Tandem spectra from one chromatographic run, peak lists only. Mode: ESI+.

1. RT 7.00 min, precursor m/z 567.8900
strong (>30%): 177.1143 567.8817 89.0607 559.8747 124.0832 133.0852 565.3731 556.9052 285.2793 461.2636
medium (5-30%): 551.3237 561.3856 168.1097 269.2495 559.3828 507.3294 175.0943 371.2130 558.3994 559.8232 144.0775 188.1005 233.8451 210.1232 221.1351 146.0192 330.1482 330.7377

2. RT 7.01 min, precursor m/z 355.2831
strong (>30%): 355.2805
medium (5-30%): 313.2897 331.3080 178.1175 131.0892
weak (<5%): 125.0198 75.0265 339.3511 206.1653 338.3519 246.8866 89.0428 178.9798 216.0717 353.2823 233.8827 353.1798 246.2234 254.1374 295.2736 314.9340 333.3021

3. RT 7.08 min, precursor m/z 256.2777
strong (>30%): 85.1032 130.1203 157.1096 116.1095 121.0670 102.0940 151.9830 239.1476 135.1114 109.0964

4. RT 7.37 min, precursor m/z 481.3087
strong (>30%): 481.3068
medium (5-30%): 89.0610 177.1131 265.1720 393.2011 284.2711 373.2079 372.2451 283.2616 479.5357 420.2638 353.2436 242.0452
weak (<5%): 134.0930 204.1300 243.1204 277.1624 263.0112 377.1924 283.1841 97.1046 107.0898 466.3751 83.0851 86.1041 111.1147 468.5118 475.8580

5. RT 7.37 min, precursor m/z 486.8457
strong (>30%): 478.3304 89.0596 210.1210 478.8312 373.7074 177.1145 80.0591 144.0875 373.2107 166.0890 460.7623 481.2626 351.2079 89.0444 270.2407 337.2456 125.0238 283.1121 287.1316 374.2132 479.3387 484.3896 486.8412 97.0985 153.0842 222.1403 228.2305 133.0883

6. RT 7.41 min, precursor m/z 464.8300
strong (>30%): 89.0597 232.1304
medium (5-30%): 141.1305 195.1238 434.3150 254.1441 188.0771 188.1023 115.0647 253.1335 456.8187 175.1039 342.6887 454.3597 79.0585 351.1971 371.0923 421.3529 189.0885 366.3159 103.9025 225.0624 233.1858 329.8279 428.3415 352.2043 456.3124 236.0851

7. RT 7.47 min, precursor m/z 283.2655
strong (>30%): 283.2664
medium (5-30%): 242.2891 234.7426 88.0755 242.2488 101.0611 240.0521 89.0615 185.1565 204.8886 163.1447 155.1795 247.2489 249.9072 260.9012

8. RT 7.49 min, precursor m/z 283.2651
strong (>30%): 283.2667
medium (5-30%): 129.1291 111.0796 241.2671 95.0850 242.2858 101.0593 211.2059 97.0621 137.9527 152.0530 139.1102 281.2971
weak (<5%): 247.2464 259.8654

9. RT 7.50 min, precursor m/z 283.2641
strong (>30%): 283.2672
medium (5-30%): 163.1553 281.2947 95.0787 277.1591 201.0857 231.9032 248.8964 143.1104 133.0858 115.9654 241.8623 193.1609 241.1558
weak (<5%): 101.0572

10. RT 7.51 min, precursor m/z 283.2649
strong (>30%): 283.2650
medium (5-30%): 157.1100 192.8873 257.9559 144.1374
weak (<5%): 139.1120 210.1919 281.2403 83.0860 165.1479 228.2003 262.1244

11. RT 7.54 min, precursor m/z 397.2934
strong (>30%): 397.2939
medium (5-30%): 175.1228 111.1150 185.1440 359.2002 386.7312
weak (<5%): 351.8920 229.0998

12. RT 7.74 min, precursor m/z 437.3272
strong (>30%): 98.9844
medium (5-30%): 186.1594 133.0908 156.9611 211.0990 369.2739 87.0472 86.0833 417.3450 301.2837 261.2531 252.0820 342.8381 424.8511 435.3014 242.1330 377.2680

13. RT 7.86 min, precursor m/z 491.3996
strong (>30%): 297.2799 298.2796
medium (5-30%): 321.1215 377.1958 99.0811 297.1693 354.1005 265.0598 375.2466 421.3401 435.2655 489.3219 190.8789 283.2664 91.0530 81.0684 435.2281 199.0438 311.2950 413.3248 470.3503 433.2458 467.3545

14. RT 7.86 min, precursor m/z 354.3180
strong (>30%): 331.3039 354.3151
medium (5-30%): 313.2955 349.3160 147.0828 195.1202 150.1133 160.0560 352.3535 142.1170 286.2684 332.3002 93.0386 113.0225 171.1292 117.0712 153.1593 293.2667 340.0511
weak (<5%): 79.0218 279.2302 90.0563 271.1547 79.0071 128.0754 160.1238 295.2920 200.8652

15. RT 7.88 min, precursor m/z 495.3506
strong (>30%): 311.2960
medium (5-30%): 221.1363 89.0586 177.1146 298.2928 98.9827 312.2985 493.3645 133.0841 297.2839 313.3031 109.1049 124.0803
weak (<5%): 175.0887 256.2654 146.0986 151.1413 493.2393 81.0742 239.1976 249.2579 263.8195 340.9888 493.2955 131.0684 371.1986 397.2418 480.8640

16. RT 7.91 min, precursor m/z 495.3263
strong (>30%): 495.3252 311.2948
medium (5-30%): 312.2993 133.0868 177.1112 89.0597
weak (<5%): 166.0945 254.1718 310.1823 199.1291 151.1495 269.0305 311.2531 119.0815 243.1540 87.0461 97.1058 320.6872 177.0773 390.7754 195.0962 441.3705 478.3662 493.3554 145.0825 98.9830 493.2244 146.1124

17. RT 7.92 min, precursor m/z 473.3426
strong (>30%): 311.2943 471.3356 133.0902
medium (5-30%): 117.0908 177.1120 312.2946 115.1098 89.0602 305.1141 199.1252 97.1034 195.1122 122.1036 98.9875 90.0679 198.9897 324.3210 159.0417 323.2671 367.7179 222.1386 95.0813 309.1970 311.2463 380.2711 194.9373 289.1502 267.2709

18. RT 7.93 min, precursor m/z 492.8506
strong (>30%): 221.1082 145.0879 311.3096 434.3230 171.0702 87.0395 277.7039 116.9945 377.2124 130.0887 309.2713 378.2188 473.2843 89.0611 421.8298 178.1103 309.1873 375.0751 312.2163 395.7858

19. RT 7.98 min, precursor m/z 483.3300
strong (>30%): 483.3331
medium (5-30%): 481.3552 413.2268 133.0832 423.3599 87.0456 312.2915 259.1153 315.2323 375.1963
weak (<5%): 283.2610 425.3402 463.3924 481.4653 175.1292 247.1008 480.2544

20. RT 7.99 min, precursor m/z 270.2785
strong (>30%): 270.2822
medium (5-30%): 189.1109

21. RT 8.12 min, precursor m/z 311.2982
strong (>30%): 311.2946
medium (5-30%): 270.2771
weak (<5%): 309.3184 89.9386 149.1380 231.7563 123.1152 127.1118 125.1299 162.1404 257.2521 226.2480 249.2143 271.2880

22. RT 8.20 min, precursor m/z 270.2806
strong (>30%): 270.2814
weak (<5%): 175.1124 95.0893 171.0786 158.1558 230.1491 252.2295 213.1667 252.2676

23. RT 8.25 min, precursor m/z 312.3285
strong (>30%): 312.3246
medium (5-30%): 137.1354 157.0832
weak (<5%): 95.0865 197.1525 269.3019 204.8730 209.1839 271.3123

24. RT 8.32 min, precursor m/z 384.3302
strong (>30%): 384.3300 338.3442
medium (5-30%): 121.1012 339.3242 339.2560 200.1073 181.1293 198.1837 264.2430 329.2773 145.0815 158.0594 382.3318 321.3079 382.3862
weak (<5%): 381.1377

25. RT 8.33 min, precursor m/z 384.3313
strong (>30%): 384.3300
medium (5-30%): 338.3452 97.1029 235.1151
weak (<5%): 170.0928 238.7441 132.0487 128.1071 99.9552 107.0877 337.3344 187.1488 382.3135 261.1620 296.3239 133.0632 149.1362 242.2818 336.8808 332.3409 173.0905 256.2711

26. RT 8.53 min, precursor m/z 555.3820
strong (>30%): 555.3849
medium (5-30%): 175.1399 262.1118 441.3628 552.5286 289.1895
weak (<5%): 279.2922 202.1317 255.2726 282.3010 285.0241 530.0370 87.0424 296.2538 239.1452 355.2006 86.0618 177.0992 281.2667 283.1628 312.2931 314.2881 194.1078 224.1570 551.6321 158.8862 283.2486 311.1708

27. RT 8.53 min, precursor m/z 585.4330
strong (>30%): 585.4344
medium (5-30%): 582.9024 583.4313 143.0863 558.0061 198.1444 215.1299 515.9855
weak (<5%): 475.9854 286.2149 266.8324 303.1794 89.0622 99.0797 175.1467 331.9551 582.3738 447.1379 216.9086 392.1515 581.8906 583.8898 182.1349 239.0997 493.9922 188.0084 202.1031 311.2880

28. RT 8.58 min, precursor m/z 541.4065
strong (>30%): 541.4092
medium (5-30%): 538.8765 283.2802 117.0872 311.2928 221.1447 300.3117 538.3691 538.5355 87.0381 286.2315 385.1365 145.0830 275.1965 203.1268 265.1620 283.0323 537.7928 200.8952 299.3087 360.2398
weak (<5%): 539.3268 461.8193 539.0692 259.1624 539.5495 199.1227 250.1567

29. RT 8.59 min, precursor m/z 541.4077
strong (>30%): 541.4077
medium (5-30%): 172.1189 538.8873 538.5400 109.0934 283.2902 282.2793 487.9648 149.0672 371.0915 505.0909 87.0444 263.1640 525.2924 217.1007 523.4213 524.9955 345.0117 117.0942 299.3053
weak (<5%): 299.0587 301.0590 281.3036 284.2888 537.4568 175.1299 263.0887 466.3765

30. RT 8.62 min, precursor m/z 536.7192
strong (>30%): 282.2812 186.1222
medium (5-30%): 299.3093 117.0923 283.2848 281.2937 291.7163 120.0859 272.1927 286.2137 81.0334 229.1614 251.0329 373.3366 144.0900 371.0966 87.0413 118.0942 223.0612 273.1692 157.1231 250.2247 284.8201 341.3465 518.0760 510.0317 312.3134 188.0349

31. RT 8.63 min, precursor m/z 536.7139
strong (>30%): 282.2772 299.3075 117.0928
medium (5-30%): 175.1291 283.2866 186.1265 356.0823 176.1362 292.2174 81.0155 233.1696 221.1498 87.0452 225.0297 95.0843 137.0940 349.2631 253.1115 407.3010 254.2398 299.0650 363.1819 115.0780 215.1431 240.8794 255.1650 360.7479 207.0322

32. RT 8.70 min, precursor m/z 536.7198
strong (>30%): 282.2784 117.0907
medium (5-30%): 81.0335 175.1362 87.0457 233.1801 225.0413 283.2871 371.1055 299.0642 273.1849 355.0822 286.0169 99.0772 299.3070 195.1517 120.0960 167.0562 173.1208 176.1569 340.3220 383.3523 475.2679 198.9128 207.1019 331.2098 389.2288 447.3001

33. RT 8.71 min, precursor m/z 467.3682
strong (>30%): 467.3720
medium (5-30%): 465.3768 316.9833 134.0936 388.0631 162.9113 114.1358 300.9766 195.1254 465.2458 465.3119 239.1510 225.0410 298.0908 101.0611 422.3645 446.0150 156.0780 202.8244 209.0117 409.2566 465.2143 352.8098 421.3617 301.0445
weak (<5%): 202.9295 376.8243 423.3036

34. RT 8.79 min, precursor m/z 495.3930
strong (>30%): 98.9850
medium (5-30%): 435.3596 267.1712 457.3374 436.3592 87.0479 493.2167
weak (<5%): 219.9313 283.1833 337.2265 448.2208 153.0071 127.1445 285.1862 493.5411 155.0139 326.8817 437.2120 491.4572 179.1358 377.1718 447.3672 99.0643 116.9954 222.2628 270.3149 268.1808 433.9235

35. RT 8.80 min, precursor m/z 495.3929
strong (>30%): 98.9844
medium (5-30%): 267.1714 435.3560 457.3376 116.9945 85.1030 100.9902 289.1646
weak (<5%): 480.8193 268.1672 88.0758 157.0990 493.5314 162.9084 283.1635 493.3077 291.7461 407.3936 475.3890 493.3843 492.3256 419.2320 450.4044

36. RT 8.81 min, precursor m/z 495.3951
strong (>30%): 98.9843 267.1718
medium (5-30%): 457.3429 436.3612 435.3560 87.0465
weak (<5%): 116.9959 493.5432 141.1622 251.2452 437.3560 493.4362 268.1764 116.9765 171.0829 133.0842 310.7996 157.1326 435.2836 471.8088 495.3991 213.0515 377.1963 111.0829 284.8199 452.7259 114.0880 492.3863

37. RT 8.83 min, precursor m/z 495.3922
strong (>30%): 98.9850
medium (5-30%): 435.3596 267.1762 457.3422 116.9927 436.3648
weak (<5%): 85.1024 268.1714 99.1189 285.1931 167.0338 117.0882 493.5494 157.1232 303.8466 493.3184 495.3958 80.9709 154.0808 169.1723 269.1605 437.3575 457.2660 203.1276 435.2791 438.0324 169.0933 140.0160

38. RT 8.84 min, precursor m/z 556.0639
strong (>30%): 175.1346 124.0886 117.0929 233.1786 81.0320 146.1126
medium (5-30%): 215.1461 553.3438 244.1667 186.1259 553.8516 487.3252 291.2144 332.2158 387.0190 554.3111 433.2555 99.0818 337.2401 407.8086 255.1655 534.5205 536.2814 131.0999 353.0772 554.4209 302.2091 76.0777

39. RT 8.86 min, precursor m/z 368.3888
strong (>30%): 368.3932
medium (5-30%): 349.3302 349.1434
weak (<5%): 200.2053 225.0425 284.3057 185.1393 198.9135 109.1020 172.1706 321.2687 162.1257 202.1979 183.1139 285.0193 366.2387

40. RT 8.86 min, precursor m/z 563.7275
strong (>30%): 310.3111 282.2788 561.3243 84.0460
medium (5-30%): 186.1249 327.3372 561.3677 302.2084 281.2986 311.3190 283.2811 117.0882 233.1750 342.0562 309.3263 175.1327 560.3879 545.3771 263.2019 349.1801 284.2827 130.0849 487.3275 515.3234 539.4355 560.5375 128.0686 132.1016

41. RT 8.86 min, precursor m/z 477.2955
strong (>30%): 98.9847
medium (5-30%): 435.3596 267.1749 116.9945
weak (<5%): 436.3572 253.0424 365.1704 268.1747 437.3686 421.2237 477.2968 475.3154 251.0365 113.1379 80.9736 361.0826 99.1183 225.1674 267.1347 175.1367 309.1147 474.2999 311.1424

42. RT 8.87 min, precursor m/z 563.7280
strong (>30%): 282.2791 310.3094 561.3232
medium (5-30%): 561.3965 186.1222 327.3457 309.3323 299.3066 560.3889 311.3089 117.0898 457.2747 523.4009 84.0439 89.0616 81.0311 313.1972 373.2437 132.0977 158.9643 162.1390 283.2927 487.3447 87.0428 268.1775 127.0793 331.2234 517.2537

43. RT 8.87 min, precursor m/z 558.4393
strong (>30%): 124.0875 117.0902 215.1453
medium (5-30%): 87.0426 313.1958 175.1361 555.4125 186.1266 118.0964 125.0904 157.1090 505.3270 125.0720 291.2169 374.0888 81.0314 84.0446 98.9190 261.1784 487.3271 195.1512 146.1109 234.1599 273.1752 389.2473 214.7803 273.1497 137.1053

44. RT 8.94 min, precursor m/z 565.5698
strong (>30%): 565.5707 282.2815 310.3114
medium (5-30%): 311.3094 299.3080 175.1339 281.2968 283.2794 300.3021 186.1272 309.3336 328.3421 291.2100 563.3428 81.0303 247.8369 562.3293 87.0418 133.0875 82.0333 195.2204 199.1488 85.0981 327.3435 284.2901 227.8965 562.5328
weak (<5%): 139.0719

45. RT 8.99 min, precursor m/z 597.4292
strong (>30%): 87.0439 310.3126 594.4412 203.1331 240.1697 309.3311 186.1188
medium (5-30%): 99.0816 312.3200 178.9991 198.9086 157.1202 311.3061 175.1368 257.0946 595.3759 347.2331 540.3415 194.1929 200.1300 583.4415 593.4413 117.0891 594.3784 229.9296 593.3596 232.1979 497.2787

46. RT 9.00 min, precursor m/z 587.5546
strong (>30%): 585.4020 558.0225 539.5313 146.1183 419.1295 585.9600 182.9729 306.2047 586.0525 204.1519 411.2672 585.4639 186.1237 159.1179 173.1228 323.1488 391.9240 559.0417 584.4034 369.2574 380.2568 102.1002 227.9276 233.1675 267.1703 285.8263 566.5543 475.9901

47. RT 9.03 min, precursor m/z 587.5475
strong (>30%): 587.5493
medium (5-30%): 586.0400 117.0897 585.4557 558.0255 584.4311
weak (<5%): 584.8657 334.2397 584.3500 190.9123 585.4089 173.1601 366.2643 526.0765 233.1775 278.2095 189.1127 232.9728 267.1223 441.7904 352.2501 585.3120 199.1347 219.1640 87.0452 425.2185 506.3498 115.0756

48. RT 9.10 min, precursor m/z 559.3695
strong (>30%): 124.0874
medium (5-30%): 391.2193 282.2800 557.3846 87.0445 557.2661 98.9854 125.0907 334.1737 515.3284 556.3727 545.1132 557.4385 199.1600 190.9171 197.9227 399.2288 513.2708 123.0900 242.2891 353.2814 540.2482 117.0920 133.0817 186.1180 310.3102
weak (<5%): 85.0394 309.3392

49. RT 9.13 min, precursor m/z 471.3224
strong (>30%): 98.9843 283.1422 138.9732 271.1512 301.2688 469.1872 133.0682 241.8910 357.9756 427.2448

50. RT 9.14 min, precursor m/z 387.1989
strong (>30%): 387.2015 385.2592
medium (5-30%): 341.1930 323.3226 283.1518 338.3457 297.0802 225.0410 300.1535 283.1082 342.1806 367.3794
weak (<5%): 200.0817

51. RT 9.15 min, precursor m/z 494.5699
strong (>30%): 98.9844
medium (5-30%): 267.1723 435.3681 285.1993 457.3434 492.4573 116.9985 492.4331 87.0427 267.1356 328.1876 436.3773
weak (<5%): 476.4461 492.3277 90.0582 284.1731 327.0999 120.9671 187.1449 453.6742 221.1422 230.2522 456.3174 449.4384 492.2907

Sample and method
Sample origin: Homo sapiens
Mass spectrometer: maXis
Study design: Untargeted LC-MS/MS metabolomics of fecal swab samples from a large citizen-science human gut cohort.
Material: feces
Clinical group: healthy
Extract: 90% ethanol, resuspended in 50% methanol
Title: AmericanGut3K dataset
Accession: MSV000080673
